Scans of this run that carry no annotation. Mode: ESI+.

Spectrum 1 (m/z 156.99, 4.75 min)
64.025;3
74.938;30
78.997;6
92.948;10
97.008;15
106.992;32
110.071;3
113.964;3
115.964;100
125.002;48
126.955;3
133.975;22

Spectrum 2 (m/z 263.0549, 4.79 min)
81.070;3
93.070;2
95.086;2
107.086;3
121.101;5
123.044;9
149.133;3
166.050;5
174.030;12
190.026;6
192.041;8
205.013;5
220.037;11
220.906;2
230.021;15
233.008;13
248.031;100
249.034;5
263.055;79

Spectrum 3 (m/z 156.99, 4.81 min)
72.938;2
74.938;28
78.997;5
92.948;10
97.008;12
106.992;29
110.071;3
113.964;3
115.964;100
116.972;2
125.002;42
126.955;3
133.974;23

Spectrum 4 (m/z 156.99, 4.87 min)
63.966;3
72.938;2
74.938;30
78.997;5
92.948;11
97.008;14
106.992;31
110.072;3
113.964;2
114.966;2
115.964;100
125.003;47
126.955;3
133.975;24

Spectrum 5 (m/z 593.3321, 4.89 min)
161.057;18
189.089;2
193.084;3
203.104;3
229.120;100
230.123;9
245.114;6
257.150;2
261.109;8
311.162;3
327.193;3
329.172;22
395.215;3
429.225;3

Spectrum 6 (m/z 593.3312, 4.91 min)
106.039;3
109.026;2
149.057;4
161.057;52
162.061;3
175.073;3
189.087;3
193.084;8
203.104;5
213.846;2
229.119;100
230.123;21
245.115;4
261.109;10
311.161;14
312.163;3
327.192;3
329.172;35
330.175;10
395.219;9
429.224;4

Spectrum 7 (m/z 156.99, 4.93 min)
72.938;2
74.938;28
78.997;5
92.948;10
97.008;12
106.992;25
110.071;3
113.964;2
115.964;100
125.002;39
126.955;2
133.975;22

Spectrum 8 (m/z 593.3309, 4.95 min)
93.031;4
135.042;7
149.057;7
161.057;97
175.073;7
176.081;4
177.088;4
189.089;20
191.104;8
193.083;41
203.104;10
219.098;7
229.120;100
230.124;4
243.135;11
245.115;16
257.151;10
259.131;16
261.109;22
261.146;15
293.135;7
311.162;22
325.213;4
327.192;11
329.172;60
395.218;11
427.241;9
429.222;9

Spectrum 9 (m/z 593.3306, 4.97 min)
63.910;40
93.031;5
109.027;5
123.042;10
133.062;5
135.042;5
161.057;100
162.061;15
175.072;11
177.090;8
189.088;15
193.083;43
194.088;6
203.105;10
229.120;71
230.123;14
243.136;12
245.114;14
257.152;10
259.130;23
261.109;28
261.145;18
262.113;4
311.162;16
329.172;38
330.175;10
395.220;11
429.224;5

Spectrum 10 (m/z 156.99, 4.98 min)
72.938;2
74.938;31
78.997;5
92.948;11
97.008;12
106.992;27
110.071;3
113.964;2
115.964;100
125.003;42
133.975;24
142.078;2

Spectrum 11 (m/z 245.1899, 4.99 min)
69.070;10
81.070;29
93.070;21
95.049;10
95.086;49
105.070;28
107.086;42
109.101;34
119.085;31
121.101;25
131.085;23
133.101;26
135.117;10
145.101;39
147.116;32
157.102;35
159.117;30
161.132;28
171.117;46
185.133;40
187.147;34
199.148;8
201.163;21
203.179;9
217.195;45
227.179;100
228.182;10
245.190;100

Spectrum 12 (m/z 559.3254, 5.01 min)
63.023;4
123.042;9
135.118;6
161.057;22
193.083;8
203.103;5
229.121;10
243.135;8
257.150;10
259.130;100
327.192;22
343.191;6
423.248;6
427.245;8
443.704;5
477.991;5

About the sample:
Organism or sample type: Euphorbiaceae
Instrument: Q-Exactive Plus
Preparation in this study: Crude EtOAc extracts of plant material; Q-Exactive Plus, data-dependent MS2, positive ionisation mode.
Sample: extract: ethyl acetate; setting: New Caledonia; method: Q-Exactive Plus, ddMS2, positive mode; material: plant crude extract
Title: New Caledonian Euphorbiaceae part1
